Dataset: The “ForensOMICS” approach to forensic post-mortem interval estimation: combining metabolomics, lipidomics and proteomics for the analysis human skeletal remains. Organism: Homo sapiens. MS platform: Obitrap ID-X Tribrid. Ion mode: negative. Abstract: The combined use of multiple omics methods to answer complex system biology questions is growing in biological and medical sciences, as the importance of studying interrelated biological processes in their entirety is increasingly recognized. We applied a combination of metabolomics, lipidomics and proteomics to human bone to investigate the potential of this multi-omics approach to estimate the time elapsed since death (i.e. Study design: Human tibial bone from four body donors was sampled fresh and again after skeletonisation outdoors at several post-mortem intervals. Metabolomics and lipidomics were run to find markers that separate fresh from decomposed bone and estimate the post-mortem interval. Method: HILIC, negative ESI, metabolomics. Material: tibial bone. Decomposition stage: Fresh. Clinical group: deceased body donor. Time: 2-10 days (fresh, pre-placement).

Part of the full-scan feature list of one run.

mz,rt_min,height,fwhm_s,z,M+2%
723.539,4.95,7.0e4,24,-,-
781.578,4.95,5.7e4,6,-,-
805.582,4.95,4.0e4,13,-,-
844.568,4.96,3.8e4,11,-,-
937.694,4.98,5.0e4,31,-,-
643.475,4.99,1.4e5,18,-,-
813.585,5.01,4.8e4,8,1,-
673.523,5.02,3.5e4,7,-,-
822.615,5.03,1.7e5,12,1,-
609.450,5.03,1.2e5,6,1,-
893.632,5.03,4.0e4,13,-,-
642.484,5.04,8.1e4,6,-,-
831.633,5.04,4.3e4,19,-,-
935.679,5.04,4.0e4,28,-,-
523.362,5.05,4.1e4,6,1,-
847.588,5.08,9.8e4,14,1,-
659.464,5.08,7.4e4,16,-,-
637.466,5.08,5.5e4,9,1,-
458.419,5.08,4.5e4,8,-,-
750.558,5.09,7.9e4,12,-,-
675.481,5.09,3.9e4,9,1,-
915.575,5.09,3.6e4,13,-,-
820.567,5.11,6.8e4,12,-,-
783.469,5.11,4.3e4,14,1,-
660.467,5.12,6.3e4,16,-,-
699.539,5.12,5.5e4,9,1,-
919.647,5.12,4.4e4,16,1,-
889.661,5.12,4.0e4,9,-,-
625.466,5.14,4.5e4,8,1,-
775.570,5.15,1.6e5,13,1,-
782.611,5.16,4.1e4,12,-,-
894.202,5.17,1.8e5,6,1,75
867.183,5.17,1.4e5,6,1,89
1006.723,5.17,6.9e4,26,-,-
991.189,5.17,4.9e4,7,1,74
841.595,5.18,3.8e4,10,1,55
1007.734,5.19,1.2e5,21,1,-
873.604,5.19,1.2e5,11,1,21
941.590,5.19,4.1e4,10,1,-
757.559,5.20,5.7e4,14,-,-
751.570,5.21,1.5e5,24,1,14
790.589,5.21,7.2e4,24,-,-
663.482,5.21,6.2e4,8,1,-
665.497,5.21,5.7e4,8,-,-
821.572,5.22,4.1e4,17,1,-
627.482,5.24,1.1e5,14,1,-
644.475,5.24,8.2e4,28,-,-
459.325,5.28,1.2e5,8,1,-
505.330,5.28,1.0e5,6,1,-
659.508,5.28,5.2e4,6,-,-
495.302,5.28,4.3e4,5,-,-
709.503,5.28,3.9e4,7,-,-
855.506,5.31,1.3e5,6,1,12
598.458,5.32,1.2e5,7,1,-
923.493,5.32,7.5e4,7,1,-
873.666,5.32,6.2e4,7,1,-
991.480,5.32,4.8e4,6,-,-
1179.733,5.35,9.6e4,7,1,35
670.492,5.37,2.0e5,39,-,-
597.450,5.37,6.4e4,6,-,-
801.585,5.39,6.9e4,12,1,-
759.538,5.39,4.3e4,9,-,-
1189.751,5.40,4.2e4,7,1,-
686.482,5.42,1.2e5,19,1,20
881.521,5.42,8.9e4,7,1,-
713.502,5.42,6.7e4,12,-,-
645.467,5.42,4.2e4,16,-,-
748.510,5.42,3.8e4,8,1,-
685.479,5.43,1.5e5,13,-,-
699.538,5.43,7.4e4,8,-,-
813.534,5.44,1.9e5,7,1,13
689.498,5.44,3.6e4,10,1,-
712.498,5.46,1.5e5,15,-,-
1191.766,5.46,6.6e4,6,1,29
652.485,5.47,1.3e5,11,-,-
809.484,5.47,7.5e4,14,1,-
949.508,5.47,5.8e4,7,1,-
751.533,5.47,5.0e4,16,-,-
1027.228,5.47,3.8e4,6,1,80
781.579,5.48,1.5e5,7,1,-
1103.226,5.48,4.2e4,6,1,92
709.524,5.48,4.1e4,14,-,-
605.334,5.50,4.5e4,27,-,-
767.473,5.51,3.6e4,16,-,-
773.530,5.52,5.4e4,6,-,-
725.518,5.52,5.4e4,8,1,-
446.375,5.53,5.7e4,7,-,-
467.445,5.54,4.5e4,7,1,-
975.672,5.54,4.4e4,34,1,-
1001.688,5.55,4.4e4,31,1,-
793.489,5.56,8.8e4,9,-,-
442.892,5.56,5.0e4,147,-,-
785.556,5.56,3.6e4,9,-,-
641.453,5.57,4.3e4,12,-,-
871.651,5.57,3.7e4,6,1,-
794.493,5.59,4.6e4,10,1,-
811.590,5.59,4.2e4,49,-,-
777.548,5.59,3.9e4,12,1,-
671.491,5.60,6.6e4,21,1,-
774.527,5.60,6.0e4,12,1,-
765.459,5.60,4.3e4,12,-,-
599.466,5.61,6.3e4,6,-,-
600.471,5.61,4.8e4,6,1,-
853.599,5.62,3.8e4,52,-,-
787.570,5.62,3.5e4,23,1,-
668.472,5.63,9.3e4,13,-,-
611.465,5.63,4.6e4,7,-,-
657.471,5.63,4.1e4,6,-,-
582.878,5.64,6.7e4,174,-,-
526.446,5.65,1.2e5,6,1,-
694.488,5.65,9.8e4,13,-,-
523.362,5.65,8.4e4,6,1,-
543.436,5.65,5.3e4,6,1,-
791.474,5.65,4.6e4,13,1,-
640.422,5.65,4.5e4,6,-,-
516.417,5.65,6.1e4,6,1,-
775.570,5.66,1.1e5,8,1,-
779.565,5.68,1.5e5,15,1,-
735.539,5.70,4.9e4,18,-,-
801.585,5.73,8.8e4,11,1,-
800.542,5.73,6.7e4,6,-,-
703.513,5.74,1.6e5,6,1,-
409.309,5.74,1.0e5,5,1,-
793.580,5.74,7.2e4,12,1,-
667.469,5.74,6.7e4,13,-,-
789.538,5.74,3.8e4,6,-,-
805.580,5.75,1.2e5,14,-,-
736.543,5.75,3.6e4,16,-,-
764.574,5.77,2.0e5,10,-,-
552.461,5.77,1.7e5,5,1,-
542.432,5.77,6.9e4,6,-,-
569.451,5.77,6.2e4,6,1,-
666.438,5.77,4.5e4,6,1,-
809.610,5.78,1.2e5,9,1,-
921.663,5.78,1.1e5,12,1,-
665.497,5.78,6.4e4,9,1,-
723.539,5.79,3.8e4,5,-,-
897.624,5.79,3.5e4,13,-,-
781.579,5.81,1.5e5,8,1,-
841.615,5.81,1.4e5,6,1,-
831.596,5.81,9.9e4,8,1,-
959.677,5.81,5.7e4,32,-,-
833.649,5.81,5.3e4,11,-,-
745.596,5.81,4.4e4,6,-,-
970.682,5.81,4.1e4,51,-,-
731.544,5.82,6.7e4,9,1,-
956.704,5.82,4.9e4,30,1,-
857.573,5.83,4.3e4,9,1,-
1019.697,5.84,3.9e4,40,-,-
667.512,5.84,3.6e4,12,-,-
845.573,5.85,5.4e4,6,1,-
835.531,5.85,5.3e4,7,1,-
691.510,5.85,4.9e4,6,-,-
806.583,5.86,5.7e4,15,-,-
421.278,5.87,4.0e4,55,-,-
736.552,5.88,4.6e4,8,-,-
869.522,5.89,9.8e4,7,1,-
651.481,5.89,8.6e4,9,-,-
883.590,5.90,5.6e4,7,1,-
802.538,5.91,1.1e5,7,1,-
737.554,5.91,8.4e4,7,-,-
937.509,5.91,5.5e4,6,1,-
641.453,5.91,5.2e4,8,1,-
953.533,5.91,4.7e4,6,1,-
757.417,5.91,4.3e4,5,1,-
827.600,5.91,3.8e4,6,-,-
633.411,5.91,3.6e4,4,-,-
855.615,5.92,7.4e4,12,-,-
872.596,5.92,4.0e4,6,-,-
652.485,5.93,4.1e4,7,-,-
660.431,5.93,3.8e4,6,-,-
725.555,5.93,3.6e4,7,1,-
668.472,5.94,8.9e4,12,-,-
645.485,5.94,7.1e4,7,1,40
940.713,5.94,5.0e4,24,-,-
673.514,5.94,4.4e4,9,-,-
795.596,5.95,1.4e5,27,1,13
745.548,5.95,9.7e4,6,1,-
819.596,5.95,6.6e4,25,-,-
739.570,5.96,8.5e4,14,1,-
1023.728,5.96,8.4e4,39,-,-
729.529,5.96,6.5e4,7,1,-
697.408,5.96,4.6e4,70,-,-
826.559,5.96,4.4e4,9,-,-
833.612,5.97,2.0e5,22,1,-
639.482,5.97,1.3e5,6,1,-
939.709,5.97,8.7e4,22,-,-
695.491,5.97,7.0e4,8,-,-
808.636,5.97,4.5e4,11,-,-
821.612,5.97,1.8e5,28,1,-
667.469,5.97,1.0e5,8,-,-
753.584,5.97,9.1e4,6,1,-
791.475,5.97,6.8e4,8,1,-
747.563,5.97,5.9e4,8,-,-
920.650,5.97,3.7e4,22,-,-
749.555,5.98,6.7e4,8,1,-
881.631,5.98,6.0e4,29,1,-
439.282,5.98,5.7e4,41,-,-
669.470,5.98,4.6e4,6,-,-
857.615,5.98,3.9e4,13,-,-
694.488,5.99,1.5e5,9,-,-
683.535,5.99,6.7e4,8,-,-
783.596,5.99,4.7e4,7,1,-
919.648,6.00,5.0e4,14,-,-
795.506,6.00,4.7e4,8,-,-
683.312,6.00,3.8e4,32,-,-
1049.706,6.00,3.7e4,24,1,-
673.500,6.01,3.9e4,4,-,-
895.647,6.02,4.6e4,12,1,-
727.387,6.02,4.2e4,59,-,-
927.666,6.02,3.5e4,38,-,-
611.466,6.03,1.0e5,5,1,-
759.564,6.03,9.9e4,6,1,-
633.341,6.03,6.0e4,55,-,-
796.509,6.03,4.0e4,7,-,-
1020.698,6.03,3.6e4,37,-,-
730.328,6.04,7.2e4,65,-,-
1024.732,6.04,6.4e4,21,-,-
954.688,6.04,6.3e4,36,-,-
879.615,6.04,5.5e4,25,-,-
993.679,6.04,4.5e4,31,1,-
776.573,6.04,4.3e4,7,-,-
998.715,6.05,9.5e4,35,-,-
691.535,6.05,9.0e4,50,1,-
825.605,6.05,8.3e4,21,-,-
969.678,6.05,5.3e4,37,-,-
951.670,6.05,5.0e4,29,-,-
811.499,6.05,4.9e4,20,-,-
833.571,6.05,4.5e4,9,-,-
1033.712,6.05,4.0e4,19,-,-
967.519,6.05,3.9e4,5,-,-
667.512,6.06,1.1e5,6,1,-
899.533,6.06,4.6e4,6,1,-
831.546,6.07,1.1e5,6,1,-
809.611,6.08,1.9e5,8,1,12
615.493,6.08,5.9e4,7,1,-
598.503,6.09,1.6e5,7,1,-
588.474,6.09,7.5e4,6,1,33
823.624,6.09,6.0e4,22,1,-
861.642,6.09,4.4e4,10,-,-
974.698,6.09,3.7e4,14,-,-
757.559,6.09,3.5e4,9,-,-
1068.664,6.10,1.3e5,6,1,22
772.374,6.10,1.1e5,65,1,-
995.696,6.10,9.7e4,42,-,-
953.685,6.10,8.6e4,39,-,-
861.546,6.10,6.4e4,6,1,-
977.687,6.11,1.0e5,72,-,-
661.479,6.11,8.7e4,9,1,37
712.480,6.11,5.5e4,6,1,-
826.609,6.11,4.4e4,23,-,-
929.671,6.11,3.5e4,20,-,-
829.615,6.12,1.7e5,7,1,-
836.629,6.12,1.1e5,8,-,-
688.498,6.12,8.6e4,21,1,-
922.609,6.12,5.3e4,5,-,-
801.585,6.12,4.8e4,6,1,-
1013.702,6.12,3.8e4,18,-,-
968.220,6.13,1.7e5,5,1,80
942.202,6.13,1.2e5,6,-,-
1065.207,6.13,6.8e4,5,1,101
1019.217,6.13,3.7e4,5,1,69
943.200,6.14,1.3e5,6,1,45
941.201,6.14,1.1e5,6,-,-
859.587,6.15,7.2e4,12,-,-
639.482,6.15,6.3e4,7,1,-
649.371,6.15,4.7e4,41,-,-
845.573,6.16,8.1e4,6,1,-
694.532,6.16,7.8e4,7,1,-
945.664,6.16,6.0e4,31,-,-
744.552,6.16,5.6e4,6,-,-
848.630,6.16,4.8e4,13,-,-
948.682,6.17,1.5e5,17,-,-
705.528,6.17,1.2e5,11,1,-
787.571,6.17,4.7e4,11,-,-
860.590,6.18,4.3e4,8,-,-
738.558,6.18,3.6e4,10,-,-
735.539,6.19,6.1e4,6,1,-
856.616,6.19,5.3e4,6,-,-
905.631,6.19,3.9e4,26,-,-
714.514,6.20,9.0e4,18,1,-
1021.713,6.20,6.6e4,32,-,-
821.573,6.20,4.6e4,10,1,-
540.461,6.21,8.2e4,6,1,-
908.650,6.21,4.0e4,14,-,-
839.621,6.22,9.0e4,31,-,-
687.495,6.22,1.2e5,18,-,-
871.589,6.22,7.5e4,7,1,-
1022.716,6.22,5.7e4,19,-,-
491.249,6.22,4.5e4,17,-,-
996.699,6.23,7.7e4,41,-,-
873.604,6.23,7.5e4,19,1,-
560.347,6.23,6.1e4,66,-,-
789.585,6.24,2.0e5,7,1,-
978.690,6.24,8.9e4,35,-,-
606.322,6.24,4.9e4,44,-,-
946.666,6.24,4.2e4,24,-,-
952.673,6.24,4.1e4,33,-,-
876.624,6.24,3.6e4,28,-,-
483.326,6.25,6.2e4,62,-,-
646.488,6.25,4.7e4,8,-,-
880.617,6.25,3.8e4,36,-,-
972.691,6.25,3.6e4,26,-,-
907.646,6.26,5.8e4,15,-,-
601.409,6.26,4.6e4,6,-,-
765.549,6.26,4.1e4,5,-,-
446.904,6.27,1.1e5,221,-,-
753.585,6.27,1.0e5,6,1,-
570.471,6.27,4.0e4,5,-,-
905.670,6.27,3.5e4,12,-,-
735.564,6.28,8.2e4,6,1,68
643.469,6.28,5.2e4,9,-,-
446.261,6.28,3.6e4,31,-,-
645.484,6.29,1.1e5,7,-,-
647.483,6.29,4.3e4,8,1,-
706.597,6.30,7.8e4,12,1,-
752.574,6.30,7.4e4,7,-,-
813.606,6.30,7.1e4,24,1,-
767.565,6.30,5.6e4,7,-,-
819.593,6.30,4.7e4,5,-,-
823.590,6.31,8.2e4,33,1,-
482.331,6.31,6.0e4,63,-,-
847.587,6.32,5.4e4,23,1,-
650.866,6.32,4.6e4,31,-,-
861.642,6.33,1.1e5,7,1,-
726.385,6.33,7.3e4,66,-,-
840.625,6.33,5.5e4,32,-,-
973.695,6.34,1.3e5,11,1,-
786.526,6.34,7.0e4,8,1,-
684.538,6.34,3.7e4,7,-,-
774.376,6.34,3.6e4,29,-,-
673.501,6.35,1.0e5,8,1,-
749.515,6.35,6.1e4,5,-,-
1102.248,6.35,5.1e4,5,1,63
1101.247,6.35,4.4e4,5,-,-
727.534,6.36,1.4e5,6,1,-
670.488,6.36,8.4e4,10,-,-
486.415,6.36,5.9e4,7,-,-
650.367,6.36,4.4e4,32,-,-
781.580,6.37,1.9e5,7,1,-
761.554,6.37,1.3e5,6,1,-
974.599,6.37,1.2e5,5,1,-
648.368,6.37,8.8e4,42,-,-
696.503,6.37,8.2e4,6,-,-
669.485,6.37,7.4e4,3,-,-
795.505,6.37,6.7e4,7,1,29
818.513,6.37,6.1e4,6,-,-
1042.585,6.37,4.9e4,4,1,-
896.584,6.37,4.2e4,3,-,-
849.606,6.38,1.2e5,10,1,-
793.577,6.38,4.7e4,6,-,-
1177.244,6.38,4.0e4,6,1,-
776.574,6.38,3.9e4,10,-,-
793.490,6.38,3.7e4,6,-,-
596.487,6.39,6.6e4,6,1,-
1087.498,6.40,5.2e4,4,-,-
1019.511,6.41,1.0e5,10,-,-
873.508,6.41,8.7e4,10,-,-
452.311,6.41,4.9e4,108,-,-
773.552,6.41,4.0e4,6,-,-
945.507,6.42,1.6e5,8,-,-
952.527,6.42,1.3e5,10,-,-
885.543,6.42,1.2e5,7,-,-
1003.703,6.42,8.9e4,56,-,-
900.524,6.42,4.0e4,10,-,-
704.580,6.42,3.6e4,5,-,-
741.823,6.43,7.6e4,9,-,-
797.611,6.43,7.5e4,13,1,-
753.369,6.43,7.1e4,7,-,-
747.326,6.43,4.7e4,4,-,-
601.377,6.43,4.6e4,9,-,-
895.493,6.43,4.6e4,6,-,-
808.522,6.43,4.3e4,7,-,-
669.456,6.43,3.8e4,7,-,-
861.542,6.44,7.7e4,7,1,40
1079.837,6.44,5.1e4,8,1,-
742.813,6.44,3.5e4,5,-,-
867.514,6.44,9.4e4,8,-,-
831.523,6.44,7.0e4,7,-,-
783.595,6.45,1.1e5,7,1,-
832.538,6.45,8.8e4,9,-,-
494.150,6.45,4.4e4,20,-,-
713.473,6.45,4.2e4,4,-,-
748.310,6.45,3.7e4,5,-,-
787.571,6.46,1.1e5,7,1,-
775.570,6.46,1.0e5,10,-,-
946.510,6.46,9.3e4,8,-,-
837.606,6.46,6.8e4,17,1,-
754.389,6.46,4.9e4,7,-,-
929.528,6.46,4.8e4,7,-,-
625.259,6.46,4.7e4,9,-,-
953.531,6.46,4.1e4,9,-,-
917.669,6.46,4.0e4,30,-,-
764.553,6.47,1.8e5,6,1,-
740.537,6.47,1.1e5,9,1,-
1013.493,6.47,1.0e5,9,1,-
863.621,6.47,6.6e4,16,1,-
889.493,6.47,6.0e4,8,-,-
1020.515,6.47,5.4e4,10,-,-
644.380,6.47,5.3e4,51,1,-
